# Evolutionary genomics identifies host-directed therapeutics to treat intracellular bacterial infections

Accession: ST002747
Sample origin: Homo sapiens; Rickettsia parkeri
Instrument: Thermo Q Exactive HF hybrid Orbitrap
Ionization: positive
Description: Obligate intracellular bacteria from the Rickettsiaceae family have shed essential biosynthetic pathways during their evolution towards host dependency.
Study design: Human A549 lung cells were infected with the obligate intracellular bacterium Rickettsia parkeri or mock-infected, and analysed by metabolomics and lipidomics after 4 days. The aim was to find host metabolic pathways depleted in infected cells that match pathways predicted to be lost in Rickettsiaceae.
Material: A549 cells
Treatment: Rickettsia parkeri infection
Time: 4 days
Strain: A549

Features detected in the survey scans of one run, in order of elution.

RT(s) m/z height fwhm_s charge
577 924.7949 8.5e5 14 -
577 808.7306 1.5e6 7 1
577 760.5847 1.2e6 9 -
577 354.7583 1.2e6 8 2
577 355.0090 1.1e6 7 -
577 1038.8483 1.1e6 5 1
577 1064.8639 9.0e5 5 1
577 732.5536 8.8e5 9 -
577 1426.9701 2.0e6 8 -
577 354.7440 1.7e6 8 2
577 354.9949 1.5e6 8 -
577 1489.0850 1.4e6 6 1
577 1503.0986 1.4e6 7 -
577 823.7546 1.3e6 8 -
578 1470.0254 6.1e6 15 -
578 850.7854 5.8e6 9 -
578 1523.0537 1.3e6 6 1
578 493.4250 1.3e6 7 1
578 1022.8119 9.0e5 6 1
578 830.7230 4.4e6 15 -
578 1541.3676 9.4e5 6 1
579 822.7464 2.8e6 13 -
579 833.7358 5.6e6 9 1
580 835.7552 1.4e6 9 -
580 603.5345 1.2e6 10 1
580 1452.9910 1.0e6 14 -
580 1529.1153 9.7e5 9 -
581 831.7263 2.3e6 15 -
581 1567.3811 1.7e6 5 1
581 1593.3983 1.6e6 9 1
581 495.4410 1.0e6 9 -
581 906.7547 4.6e6 10 1
582 521.4565 3.9e6 11 1
582 879.8118 1.0e6 9 -
582 848.7685 5.9e6 11 1
582 1449.9719 5.9e6 9 1
582 301.7956 3.4e6 7 -
582 601.5189 1.8e6 9 1
582 1530.1189 8.1e5 5 -
582 361.2480 8.0e5 8 2
582 1496.0407 1.9e6 9 -
582 519.4409 1.2e6 9 1
583 1427.9944 7.2e6 8 1
583 797.6628 3.6e6 12 1
583 856.7387 3.5e6 16 -
583 839.6534 1.6e6 10 -
583 813.6380 9.3e5 8 -
583 301.7922 3.5e6 4 -
583 1204.3330 1.5e6 4 1
584 1202.3360 1.2e6 4 1
584 547.4721 5.0e6 13 1
585 874.7850 5.8e6 12 1
586 1454.0103 2.8e6 7 1
586 905.8280 1.1e6 13 -
586 823.6784 6.9e6 11 1
586 1407.0057 4.2e6 7 1
586 857.7420 2.6e6 12 -
586 1475.9881 2.3e6 6 1
586 932.7702 1.8e6 12 1
586 573.4879 1.3e6 17 -
586 638.6560 1.2e6 51 -
586 666.6872 1.2e6 23 -
586 840.6556 9.0e5 9 -
586 880.7187 8.6e5 6 1
587 1023.8822 8.8e5 6 -
587 970.7860 7.9e6 7 1
587 825.6842 1.2e6 9 1
587 1456.0166 1.2e6 9 -
588 1409.0135 1.8e6 7 -
588 1439.9833 9.5e5 5 -
588 1024.8855 8.8e5 4 -
589 874.6995 1.1e6 5 -
589 953.8357 2.4e6 6 -
589 1415.9945 2.1e6 8 1
589 865.6679 1.1e6 11 -
590 938.8177 2.5e6 6 1
590 1437.9743 1.8e6 8 1
590 873.6968 1.6e6 5 -
591 929.8360 6.9e6 18 -
591 1497.0527 5.5e6 11 1
591 952.8315 3.1e6 6 -
591 780.7079 4.2e6 11 1
592 424.3634 1.0e6 156 -
592 1462.0492 1.4e6 8 1
592 1463.9915 9.0e5 5 1
593 1459.0376 8.4e6 6 1
593 964.8333 8.0e6 9 1
593 899.7103 7.1e6 6 1
593 849.6944 5.2e6 12 1
593 926.7286 4.4e6 7 -
593 941.7001 1.7e6 7 1
593 223.6841 9.8e5 9 2
593 488.4059 9.8e5 15 -
593 915.6841 1.5e6 7 1
593 1442.0102 8.2e5 8 -
594 978.8483 9.6e6 8 1
594 223.6911 9.8e5 9 -
594 925.7258 7.0e6 6 -
594 1461.0454 3.4e6 7 -
594 927.7307 1.8e6 4 1
594 1523.0666 9.7e5 7 1
594 811.6786 9.4e5 6 -
595 1004.8643 9.4e6 9 1
595 301.7915 3.1e6 6 -
595 230.1879 1.5e6 8 2
595 624.6403 1.2e6 34 -
595 230.4387 1.0e6 8 -
595 1377.9811 9.2e5 6 -
596 1395.0069 7.3e6 6 1
596 976.8330 2.8e6 10 1
596 1425.9735 2.8e6 6 1
596 1022.8171 4.6e6 5 1
596 900.8002 3.4e6 19 1
596 958.7865 1.6e6 8 1
596 230.1953 1.4e6 8 2
596 951.7415 9.1e5 11 -
596 230.4460 8.6e5 9 -
597 990.8488 9.9e6 9 1
597 996.8012 6.7e6 9 1
597 882.7549 3.9e6 16 -
597 1485.0533 1.3e6 7 1
597 984.8018 8.0e5 13 1
598 1403.9955 4.6e6 7 1
598 914.8178 1.1e7 18 1
598 778.7280 1.1e6 5 1
598 1378.9855 8.8e5 5 -
598 928.8325 1.0e7 18 -
598 961.7978 3.0e6 8 1
598 1455.0029 1.4e6 11 -
599 1016.8645 3.5e6 6 1
599 883.7583 2.4e6 18 -
599 826.7287 2.0e6 6 1
599 1447.2499 9.0e5 5 -
599 988.8214 8.3e5 6 -
599 926.8163 3.5e6 10 1
599 1030.8798 2.7e6 8 1
599 726.6965 1.2e6 4 1
599 362.0026 1.1e6 8 -
599 1517.1169 9.5e5 6 -
599 1002.8472 9.0e5 8 -
600 1451.9868 8.5e6 9 1
600 603.5349 3.8e6 10 1
600 912.7912 2.4e6 7 1
600 361.7518 1.3e6 8 2
600 1531.1292 1.2e6 7 -
600 361.7661 1.0e6 7 2
600 362.0169 9.5e5 9 -
600 1003.8518 9.4e5 4 -
600 987.8135 1.2e6 5 -
601 954.8482 9.0e6 9 1
601 752.7127 2.9e6 5 1
601 1448.2540 7.8e5 4 -
601 911.7820 4.2e6 7 -
601 938.8050 1.5e6 6 1
601 1518.1179 9.5e5 9 -
602 966.8484 5.7e6 10 1
602 852.7440 5.5e6 6 1
602 1532.1362 1.1e6 7 1
602 370.3548 1.2e6 5 -
603 1456.0256 4.1e6 7 1
603 875.7103 2.5e6 15 1
603 878.7609 2.4e6 12 -
603 953.7780 1.6e6 5 -
603 908.7699 8.0e6 10 -
603 1001.8269 8.2e5 12 -
603 773.6644 7.8e5 4 -
603 369.3516 3.4e6 5 -
603 852.7987 2.9e6 6 1
603 1478.0032 2.4e6 8 1
603 495.4409 1.4e6 6 1
603 1277.3531 9.3e5 4 1
604 714.6183 5.7e6 5 1
604 838.7865 2.9e6 6 1
604 952.7748 2.3e6 5 -
604 909.7732 5.3e6 11 -
604 837.7706 1.2e6 7 -
604 815.6543 9.9e5 7 -
604 994.8707 9.1e5 7 -
605 851.7864 3.3e6 7 -
605 1577.3704 8.8e5 4 -
605 799.6780 4.7e6 7 1
605 1597.4288 1.9e6 4 1
606 1571.4127 1.9e6 5 1
606 1480.0164 1.2e6 9 -
606 301.7883 4.2e6 6 -
606 482.4050 9.1e5 16 -
607 339.2891 8.8e5 33 -
607 901.7261 2.2e6 18 -
607 1482.0395 9.1e5 7 -
607 393.2311 8.9e5 11 -
607 1499.0686 7.9e6 7 -
607 934.7852 7.4e6 9 1
607 1501.0766 3.6e6 7 1
607 1436.0408 2.7e6 7 1
608 521.4564 6.7e6 7 1
608 877.8045 6.3e6 11 -
608 523.4727 2.9e6 9 1
608 547.4723 6.8e6 9 1
608 998.8164 5.8e6 12 -
608 550.4908 4.3e6 11 -
608 863.7863 2.6e6 9 -
608 821.1670 1.6e6 3 2
608 822.0735 1.3e6 4 -
608 819.3886 1.2e6 2 -
608 349.2050 1.2e6 4 -
608 1026.8371 8.3e5 7 -
609 1435.0377 2.9e6 7 -
609 841.6696 2.6e6 9 1
609 846.3321 1.2e6 11 1
609 820.3304 1.1e6 7 -
610 999.8214 4.3e6 12 -
610 848.2083 9.6e5 4 -
610 931.7995 8.9e5 3 -
610 1500.0725 6.9e6 7 -
610 850.7755 6.2e6 15 -
610 549.4879 1.1e7 11 -
610 885.7722 6.8e6 21 -
610 521.5127 1.6e6 179 -
610 1467.0113 9.6e5 6 -
610 869.6884 8.0e5 8 -
611 575.5034 1.1e7 12 1
611 981.8097 2.8e6 5 -
611 1444.0232 1.2e6 7 -
611 1461.0535 1.1e7 7 1
611 820.6660 2.2e6 9 -
611 300.1443 1.6e6 15 -
611 846.2862 1.1e6 6 1
611 896.8229 9.2e5 2 -
611 311.2578 7.8e5 9 -
612 853.7145 3.4e6 6 -
612 847.2006 1.7e6 5 1
612 868.6873 1.6e6 11 -
612 1466.0053 8.8e5 8 -
612 980.8069 3.8e6 5 -
612 602.5230 1.2e6 8 -
612 982.8152 1.1e6 5 -
613 301.7921 6.6e6 10 -
613 884.7705 1.1e7 15 -
613 782.7235 1.6e6 11 -
613 1077.9309 1.5e6 5 -
614 520.5093 3.6e6 355 -
614 846.8295 3.2e6 4 -
614 867.6843 3.1e6 10 -
614 573.4879 2.1e6 11 1
614 1051.9123 1.9e6 7 1
614 601.5186 1.9e6 10 -
614 1488.0700 1.5e6 5 -
614 879.7301 1.5e6 4 -
614 846.2998 1.5e6 2 -
614 652.6723 1.1e6 3 -
614 538.5393 9.1e5 3 -
615 1487.0670 1.3e6 9 -
615 848.1552 1.2e6 11 -
615 845.3411 1.1e6 10 -
615 662.5718 8.7e5 16 -
615 1489.0774 8.6e5 5 -
615 929.8354 3.4e6 17 -
615 872.2902 1.1e6 9 -
616 1024.8309 2.9e6 6 1
616 893.6997 1.7e6 16 1
616 902.7305 1.6e6 15 -
616 929.7818 1.5e6 4 -
616 866.7596 1.0e6 6 1
616 877.7259 9.8e6 17 1
616 986.8178 1.6e6 5 -
616 1428.9953 1.2e6 7 -
617 1051.8532 1.2e6 7 -
617 960.8003 2.4e6 12 -
617 1456.0155 8.6e5 7 -
618 928.7443 4.2e6 7 -
618 1427.9928 1.5e6 5 -
618 853.7503 1.3e6 5 -
618 987.8206 1.2e6 5 -
618 910.7856 8.6e6 15 1
618 980.8627 4.8e6 6 1
618 1406.0108 2.3e6 5 1
618 230.6918 1.9e6 7 -
618 873.6740 1.4e6 11 -
618 230.9428 1.2e6 7 -
618 1050.8474 1.2e6 7 -
618 752.5653 1.1e6 10 -
618 783.7258 8.3e5 9 -
618 848.8104 8.2e5 4 -
618 811.7486 7.8e5 5 -
618 577.5191 2.9e6 8 1
618 230.6991 1.8e6 6 -
618 872.6904 1.6e6 11 -
618 438.3788 1.0e6 21 -
619 978.8471 2.9e6 7 1
619 230.9497 1.2e6 7 -
619 809.7424 9.6e6 8 1
619 1032.8956 8.7e6 7 1
619 1018.8799 8.3e6 6 1
619 964.8226 2.6e6 7 -
619 1432.0271 1.9e6 9 1
619 989.8286 1.6e6 5 1
619 943.7153 1.4e6 7 1
619 526.4315 8.8e5 14 -
620 927.7417 6.4e6 8 -
620 953.7575 4.6e6 7 1
620 904.7770 3.9e6 10 1
620 301.7873 3.2e6 4 -
620 778.7283 2.7e6 10 -
620 852.7496 1.5e6 4 -
620 237.2031 1.4e6 6 2
620 237.1955 1.3e6 7 2
620 355.2879 9.1e5 10 -
620 923.3001 7.8e5 4 -
620 1004.8638 1.7e6 8 1
620 1454.0078 1.7e6 8 1
620 969.7310 1.2e6 6 1
620 1352.3720 1.2e6 4 1
620 1052.8534 1.1e6 13 1
620 237.4465 1.1e6 7 -
620 237.4536 1.0e6 8 -
621 1459.0446 3.9e6 7 1
621 963.8177 3.3e6 17 -
621 230.1748 8.3e5 9 -
621 779.7321 1.4e6 10 -
621 878.7610 6.2e6 7 1
621 1480.0200 3.8e6 8 1
621 603.5349 3.3e6 7 -
621 874.2321 1.2e6 8 -
621 563.5037 8.2e5 9 -
621 349.2050 8.0e5 12 -
622 956.8068 8.8e6 5 1
622 1458.0416 4.2e6 8 -
622 804.7441 3.4e6 12 -
622 839.7098 1.7e6 9 1
623 301.7922 3.3e6 7 -
623 1482.0309 1.8e6 7 -
623 805.7473 1.7e6 11 -
624 930.7919 4.0e6 6 1
624 1044.8964 1.3e6 10 -
624 1058.9116 1.2e6 8 1
624 928.8305 5.3e6 19 -
624 1501.0839 2.7e6 7 1
624 985.8901 1.1e6 7 -
625 954.8470 3.7e6 8 -
625 224.9497 1.2e6 12 -
625 988.8320 1.2e6 7 -
625 939.8587 1.0e6 4 -
625 640.5866 9.6e5 15 1
626 865.7265 2.5e6 8 -
626 919.7155 1.5e6 8 1
626 612.5561 1.1e6 17 -
626 860.7319 1.1e6 3 -
626 224.6991 1.9e6 9 2
626 224.6921 1.8e6 12 -
626 509.4931 1.5e6 5 1
626 1503.0937 1.4e6 8 1
626 224.9430 1.2e6 10 -
626 894.7924 1.1e6 4 -
626 1464.0733 1.0e6 7 -
626 979.7730 9.7e5 9 -
626 488.4059 9.1e5 18 -
626 424.3631 8.5e5 18 -
627 936.8005 7.9e6 14 1
627 878.7253 3.9e6 7 -
627 859.7164 1.9e6 5 -
627 938.8586 1.6e6 4 -
627 941.8333 1.3e6 8 -
627 945.7303 1.0e6 4 1
627 478.3890 9.3e5 6 -
627 664.5870 8.9e5 17 1
627 899.6860 8.6e5 6 -
627 903.7419 1.1e7 7 1
627 1008.8947 7.0e6 9 1
627 955.8504 2.7e6 10 -
627 866.7281 1.5e6 7 -
627 891.7419 1.4e6 6 1
627 990.8872 1.3e6 6 -
627 231.2029 8.7e5 11 -
628 742.6505 1.9e6 5 1
628 929.7578 5.4e6 6 1
628 828.7462 1.7e6 5 -
628 965.8256 1.6e6 6 -
628 911.7454 1.4e6 5 -
628 609.5249 1.0e6 8 -
629 1000.8330 8.3e6 9 1
629 994.8798 7.1e6 11 1
629 885.7310 5.3e6 5 1
629 982.8221 4.0e6 5 1
629 964.8705 3.8e6 6 1
629 535.5089 3.6e6 5 1
629 1021.8986 2.5e6 20 1
629 716.6349 2.0e6 4 1
629 231.1965 1.2e6 11 -
629 369.3518 5.7e6 6 1
629 1036.9178 8.4e5 6 -
629 868.7760 8.0e5 6 -
629 857.8290 1.7e6 4 -
629 801.6938 1.1e6 4 1
629 912.7505 1.1e6 6 -
629 997.8933 8.6e5 5 -
629 224.1758 8.5e5 6 -
630 827.7107 9.5e6 6 1
630 899.8738 7.7e6 5 1
630 913.8916 6.3e6 5 1
630 962.8159 4.4e6 14 -
